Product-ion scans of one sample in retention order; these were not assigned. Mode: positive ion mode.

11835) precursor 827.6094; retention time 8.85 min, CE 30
  m_z = 645.483; intensity = 999
  m_z = 184.073; intensity = 760
  m_z = 146.982; intensity = 715
  m_z = 769.480; intensity = 309
  m_z = 623.507; intensity = 246
  m_z = 185.076; intensity = 78
  m_z = 669.899; intensity = 77

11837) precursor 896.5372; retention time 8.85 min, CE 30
  m_z = 631.475; intensity = 999
  m_z = 814.537; intensity = 749
  m_z = 184.074; intensity = 498
  m_z = 755.465; intensity = 452
  m_z = 146.981; intensity = 293
  m_z = 676.500; intensity = 209
  m_z = 104.999; intensity = 195

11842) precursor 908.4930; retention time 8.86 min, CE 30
  m_z = 300.014; intensity = 999
  m_z = 524.314; intensity = 639
  m_z = 184.074; intensity = 542
  m_z = 451.478; intensity = 256
  m_z = 202.200; intensity = 255
  m_z = 451.981; intensity = 255
  m_z = 410.222; intensity = 247

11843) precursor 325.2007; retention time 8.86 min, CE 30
  m_z = 277.081; intensity = 999
  m_z = 101.195; intensity = 978
  m_z = 134.131; intensity = 969
  m_z = 58.263; intensity = 922
  m_z = 97.576; intensity = 858
  m_z = 251.257; intensity = 799

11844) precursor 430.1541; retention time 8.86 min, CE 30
  m_z = 80.558; intensity = 999
  m_z = 199.776; intensity = 935
  m_z = 55.456; intensity = 919
  m_z = 53.946; intensity = 899
  m_z = 70.179; intensity = 879
  m_z = 157.591; intensity = 837

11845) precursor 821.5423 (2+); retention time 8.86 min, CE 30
  m_z = 184.073; intensity = 999
  m_z = 185.077; intensity = 294
  m_z = 524.313; intensity = 270
  m_z = 490.331; intensity = 169
  m_z = 186.078; intensity = 123
  m_z = 525.319; intensity = 112
  m_z = 491.330; intensity = 74
  m_z = 849.449; intensity = 71
  m_z = 261.855; intensity = 66
  m_z = 1215.256; intensity = 64
  m_z = 286.194; intensity = 61
  m_z = 646.485; intensity = 59
  m_z = 161.494; intensity = 59
  m_z = 252.776; intensity = 58
  m_z = 314.945; intensity = 56

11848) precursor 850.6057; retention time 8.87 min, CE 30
  m_z = 184.073; intensity = 999
  m_z = 792.549; intensity = 61

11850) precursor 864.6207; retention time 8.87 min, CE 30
  m_z = 184.073; intensity = 999
  m_z = 806.579; intensity = 57
  m_z = 307.892; intensity = 48
  m_z = 325.165; intensity = 44

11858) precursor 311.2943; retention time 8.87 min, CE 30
  m_z = 56.155; intensity = 999
  m_z = 134.010; intensity = 987
  m_z = 102.183; intensity = 917

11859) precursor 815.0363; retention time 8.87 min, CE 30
  m_z = 631.469; intensity = 999
  m_z = 146.982; intensity = 708
  m_z = 632.472; intensity = 462
  m_z = 755.461; intensity = 297
  m_z = 86.096; intensity = 252
  m_z = 756.465; intensity = 150
  m_z = 609.488; intensity = 106
  m_z = 325.274; intensity = 84
  m_z = 184.073; intensity = 82
  m_z = 610.490; intensity = 58
  m_z = 487.219; intensity = 51
  m_z = 95.085; intensity = 27
  m_z = 121.101; intensity = 21
  m_z = 453.236; intensity = 21

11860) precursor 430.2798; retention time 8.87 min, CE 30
  m_z = 223.260; intensity = 999
  m_z = 93.599; intensity = 989
  m_z = 86.475; intensity = 984
  m_z = 53.042; intensity = 934
  m_z = 56.092; intensity = 875

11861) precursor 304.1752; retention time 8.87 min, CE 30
  m_z = 62.526; intensity = 999
  m_z = 265.424; intensity = 950
  m_z = 74.667; intensity = 924
  m_z = 99.044; intensity = 914
  m_z = 65.062; intensity = 912
  m_z = 52.757; intensity = 867
  m_z = 67.784; intensity = 822
  m_z = 56.317; intensity = 810

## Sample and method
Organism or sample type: Caenorhabditis elegans
MS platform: Thermo Orbitrap ID-X Tribrid
Genotype: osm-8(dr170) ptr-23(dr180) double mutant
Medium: NGM plates with OP50, 51 mM NaCl
Method: positive mode lipidomics, C18
Time: day 1 adult
Material: whole worms (day 1 adults)
Sample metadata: sample source: C.Elegans tissue
Project: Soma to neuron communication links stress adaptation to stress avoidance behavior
